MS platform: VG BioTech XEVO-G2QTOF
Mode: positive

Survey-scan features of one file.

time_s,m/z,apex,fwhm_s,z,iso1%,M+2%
197,356.100,5.0e2,1,-,-,-
197,147.117,4.4e2,3,-,-,-
197,375.141,5.1e2,1,1,24,-
197,456.072,7.3e2,1,-,-,-
197,206.079,4.1e2,1,-,-,-
197,163.061,4.1e2,2,-,-,-
197,474.168,4.5e2,1,-,-,-
197,215.140,5.5e2,2,-,-,-
197,504.188,8.5e2,2,-,-,-
198,134.060,6.4e2,2,-,-,-
198,442.127,4.2e2,1,-,-,-
198,145.049,5.0e2,3,-,-,-
198,302.124,4.9e2,2,-,-,-
198,206.082,5.4e2,1,-,-,-
198,158.003,4.1e2,3,-,-,-
198,110.020,5.9e2,1,-,-,-
198,191.144,4.3e2,1,-,-,-
198,140.070,4.3e2,1,-,-,-
198,147.044,1.0e3,3,-,-,-
198,165.059,5.1e2,1,-,-,-
198,127.038,4.0e2,3,-,-,-
199,182.081,9.9e2,2,-,-,-
199,472.240,9.9e2,1,-,-,-
199,165.054,5.8e2,3,-,-,-
199,207.100,4.5e2,2,-,-,-
199,345.130,5.4e2,1,-,-,-
199,273.180,6.2e2,1,-,-,-
199,471.227,5.8e2,1,-,-,-
199,289.077,6.0e2,1,-,-,-
199,478.153,5.3e2,1,-,-,-
199,579.270,4.9e2,1,-,-,-
199,871.219,4.4e2,1,-,-,-
199,178.055,4.7e2,1,-,-,-
199,345.136,4.5e2,2,-,-,-
199,163.111,4.5e2,2,-,-,-
200,871.227,5.4e2,3,-,-,-
200,158.961,9.1e2,11,-,-,-
200,425.085,4.8e2,0,-,-,-
200,427.134,4.1e2,1,-,-,-
200,158.002,4.2e2,4,-,-,-
200,594.252,7.0e2,2,-,-,-
200,597.168,6.8e2,0,-,-,-
200,197.079,4.2e2,3,-,-,-
200,597.180,5.4e2,1,-,-,-
200,131.049,9.6e2,2,-,-,-
200,163.075,6.6e2,3,-,-,-
200,193.087,4.6e2,1,-,-,-
201,343.172,4.7e2,2,-,-,-
201,178.085,4.5e2,3,-,-,-
201,186.055,4.3e2,2,-,-,-
201,709.203,6.0e2,1,-,-,-
201,694.224,5.5e2,1,-,-,-
201,145.027,5.5e2,1,-,-,-
201,427.140,6.7e2,2,-,-,-
201,495.241,4.4e2,1,-,-,-
201,211.132,4.1e2,1,-,-,-
201,130.967,4.1e2,1,-,-,-
201,291.173,6.2e2,2,-,-,-
201,179.107,5.9e2,1,-,-,-
201,475.183,6.5e2,2,-,-,-
201,476.188,5.2e2,2,-,-,-
201,167.106,4.2e2,2,-,-,-
201,481.181,5.6e2,3,-,-,-
201,709.188,5.0e2,1,-,-,-
201,425.087,4.6e2,1,-,-,-
201,145.031,4.3e2,1,-,-,-
201,492.187,6.1e2,5,-,-,-
201,402.178,4.5e2,2,-,-,-
202,694.216,5.1e2,2,-,-,-
202,194.057,4.7e2,1,-,-,-
202,415.136,4.6e2,2,-,-,-
202,163.112,4.5e2,2,-,-,-
202,191.107,7.5e2,4,-,-,-
202,179.105,7.2e2,2,-,-,-
202,475.172,5.3e2,1,-,-,-
202,137.060,4.5e2,2,-,-,-
202,709.202,4.3e2,0,-,-,-
202,402.172,4.3e2,1,-,-,-
202,697.167,9.0e2,2,-,-,-
202,199.131,4.6e2,1,-,-,-
202,697.152,5.3e2,1,1,59,-
203,207.140,4.7e2,1,-,-,-
203,495.248,4.7e2,3,-,-,-
203,475.180,4.7e2,1,-,-,-
203,579.268,1.1e3,1,1,25,-
203,763.110,5.7e2,1,1,43,-
203,444.167,4.5e2,2,-,-,-
203,173.132,8.0e2,4,-,-,-
203,762.096,4.1e2,1,-,-,-
203,372.131,6.9e2,3,-,-,-
203,213.168,4.4e2,2,-,-,-
203,398.147,8.1e2,1,-,-,-
204,191.143,8.9e2,4,-,-,-
204,707.179,5.7e2,1,-,-,-
204,357.112,4.5e2,1,-,-,-
204,709.204,8.4e2,1,-,-,-
204,762.111,1.1e3,2,-,-,-
204,303.102,9.8e2,3,-,-,-
204,707.190,6.3e2,1,-,-,-
204,227.163,6.2e2,1,-,-,-
204,111.044,4.5e2,2,-,-,-
204,560.114,5.8e2,2,-,-,-
204,1115.208,4.8e2,1,-,-,-
204,197.115,4.7e2,1,-,-,-
204,551.121,4.5e2,1,2,66,-
204,707.166,4.4e2,1,-,-,-
204,760.086,5.8e2,1,-,-,-
204,761.096,5.2e2,2,-,-,-
204,147.064,4.6e2,1,-,-,-
204,1116.190,6.9e2,2,-,-,-
204,394.056,6.9e2,1,-,-,-
204,167.143,4.9e2,2,-,-,-
205,1117.208,7.7e2,2,1,47,-
205,139.038,7.5e2,2,-,-,-
205,1116.210,5.4e2,2,-,-,-
205,579.198,4.4e2,1,-,-,-
205,400.159,1.1e3,3,-,-,-
205,145.028,8.9e2,4,-,-,-
205,210.156,5.1e2,2,-,-,-
205,401.165,4.9e2,2,-,-,-
205,559.609,8.7e2,2,2,63,-
205,157.049,7.6e2,3,-,-,-
205,1115.189,4.5e2,1,-,-,-
205,762.100,7.0e2,2,-,-,-
205,760.102,6.7e2,2,-,-,-
205,394.060,5.9e2,3,-,-,-
205,129.054,5.8e2,3,-,-,-
205,175.059,7.1e2,2,-,-,-
205,559.601,5.6e2,1,2,97,-
205,398.144,1.0e3,2,-,-,-
205,392.046,5.7e2,1,-,-,-
205,707.179,4.4e2,1,-,-,-
205,370.113,8.9e2,1,-,-,-
205,227.160,5.0e2,1,-,-,-
205,595.173,4.4e2,1,-,-,-
206,303.097,4.3e2,1,-,-,-
206,289.083,5.6e2,1,-,-,-
206,763.109,4.6e2,1,-,-,-
206,341.147,5.0e2,1,-,-,-
206,225.075,4.1e2,2,-,-,-
207,193.068,4.5e2,1,-,-,-
207,707.189,4.1e2,1,-,-,-
207,407.169,4.0e2,2,1,41,-
207,506.202,5.0e2,2,-,-,-
207,430.228,4.7e2,2,-,-,-
208,151.077,5.3e2,1,-,-,-
208,773.399,1.1e3,1,-,-,-
208,440.112,4.4e2,3,-,-,-
208,226.157,4.6e2,1,-,-,-
208,175.150,5.0e2,1,-,-,-
208,165.089,5.0e2,3,-,-,-
208,150.099,6.2e2,2,1,17,-
208,607.264,4.6e2,1,-,-,-
209,119.085,1.1e3,2,-,-,-
209,137.094,6.8e2,1,-,-,-
209,121.100,6.8e2,3,-,-,-
209,151.074,5.8e2,2,-,-,-
209,441.115,4.4e2,1,-,-,-
209,607.756,4.2e2,1,2,84,-
209,227.165,5.7e2,1,-,-,-
209,164.115,5.6e2,2,-,-,-
209,421.148,4.6e2,1,-,-,-
209,734.327,6.7e2,1,-,-,-
209,774.406,5.7e2,2,1,37,-
209,85.065,4.5e2,2,-,-,-
209,113.059,1.1e3,3,-,-,-
209,137.096,6.6e2,3,-,-,-
209,400.217,5.0e2,3,1,21,-
209,738.311,4.1e2,2,-,-,-
209,123.117,5.3e2,3,-,-,-
209,607.254,5.0e2,2,-,-,-
209,151.147,1.0e3,3,-,-,-
209,130.049,5.9e2,3,-,-,-
209,388.140,9.0e2,2,-,-,-
209,226.151,1.1e3,3,-,-,-
209,612.162,1.1e3,3,-,-,-
209,597.179,4.4e2,1,-,-,-
209,325.068,4.3e2,1,-,-,-
209,426.163,5.3e2,1,-,-,-
209,107.085,4.7e2,3,-,-,-
210,227.161,5.1e2,2,-,-,-
210,735.323,5.0e2,2,-,-,-
210,427.155,4.8e2,2,-,-,-
210,596.168,1.2e3,4,-,-,-
210,173.132,6.4e2,2,-,-,-
210,211.133,4.4e2,3,-,-,-
210,173.128,4.5e2,1,-,-,-
210,459.200,5.8e2,3,-,-,-
210,622.267,5.0e2,1,-,-,-
210,604.243,4.5e2,1,-,-,-
210,421.144,4.4e2,2,-,-,-
210,478.110,5.1e2,1,-,-,-
211,709.198,4.4e2,3,-,-,-
211,388.199,5.0e2,0,-,-,-
211,604.265,4.5e2,1,-,-,-
211,499.192,4.3e2,2,-,-,-
211,233.084,7.3e2,2,-,-,-
211,459.207,5.7e2,3,2,68,-
211,734.328,8.5e2,1,-,-,-
211,474.166,4.1e2,0,-,-,-
